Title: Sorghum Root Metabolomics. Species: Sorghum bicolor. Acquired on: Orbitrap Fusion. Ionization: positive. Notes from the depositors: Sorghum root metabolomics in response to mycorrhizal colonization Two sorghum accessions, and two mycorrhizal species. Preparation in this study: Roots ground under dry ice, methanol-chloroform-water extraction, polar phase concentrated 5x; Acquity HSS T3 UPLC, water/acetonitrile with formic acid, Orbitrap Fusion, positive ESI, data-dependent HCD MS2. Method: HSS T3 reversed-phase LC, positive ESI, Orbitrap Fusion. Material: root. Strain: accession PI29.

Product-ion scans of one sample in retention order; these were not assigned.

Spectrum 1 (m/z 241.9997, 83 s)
134.9989 (13), 153.0096 (11), 162.9940 (28), 190.9890 (100), 218.9839 (95)

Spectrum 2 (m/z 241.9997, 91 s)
134.9984 (11), 153.0090 (12), 162.9933 (28), 190.9883 (100), 218.9832 (93)

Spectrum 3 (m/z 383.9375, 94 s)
202.9974 (5), 216.0144 (87), 231.9884 (100), 255.8475 (6)

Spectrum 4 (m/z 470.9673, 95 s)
170.0512 (7), 198.8675 (10), 212.8419 (58), 235.0566 (100), 251.0305 (69), 341.1460 (6), 396.8607 (6), 466.9099 (7)

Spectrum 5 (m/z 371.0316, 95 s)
89.0116 (7), 179.0898 (20), 196.8682 (77), 197.1003 (8), 212.8420 (100), 235.0562 (12)

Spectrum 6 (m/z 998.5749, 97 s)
122.9241 (69), 190.9118 (28), 206.8648 (6), 206.8856 (100), 212.8427 (5), 251.0307 (10), 258.8991 (11), 274.8730 (89), 290.8473 (63), 358.8342 (5)

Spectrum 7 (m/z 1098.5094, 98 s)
122.9241 (63), 190.9126 (10), 206.8856 (100), 208.9720 (26), 210.9709 (9), 235.0551 (9), 251.0302 (25), 274.8729 (68), 290.8472 (85), 414.4405 (7), 516.3700 (9)

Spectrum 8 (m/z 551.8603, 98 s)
123.9017 (6), 131.9358 (6), 193.1638 (5), 216.0146 (29), 219.1834 (6), 231.9387 (13), 231.9626 (9), 231.9885 (100), 247.9128 (6), 253.9698 (12), 269.9448 (6)

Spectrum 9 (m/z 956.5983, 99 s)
122.9245 (14), 192.9982 (12), 206.8849 (7), 208.9722 (100), 210.9697 (16), 235.0568 (5), 251.0314 (13), 263.8876 (6), 290.8465 (8), 292.9331 (6), 321.1911 (5), 363.0071 (6), 378.9808 (10), 738.2469 (6)

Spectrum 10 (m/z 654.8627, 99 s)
177.0249 (5), 192.9986 (25), 193.7964 (5), 206.8864 (5), 208.9721 (57), 235.0570 (25), 247.9121 (7), 251.0305 (100), 268.8375 (5), 344.9923 (5)

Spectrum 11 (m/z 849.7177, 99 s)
192.9984 (17), 208.9723 (100), 210.9703 (8), 222.9877 (5), 344.9980 (43), 363.0077 (8), 384.9879 (5), 400.9636 (6)

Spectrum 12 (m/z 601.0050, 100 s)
192.9987 (100), 194.9969 (5), 208.9727 (98), 210.9710 (18), 344.9991 (10), 346.9972 (8), 347.0366 (4)
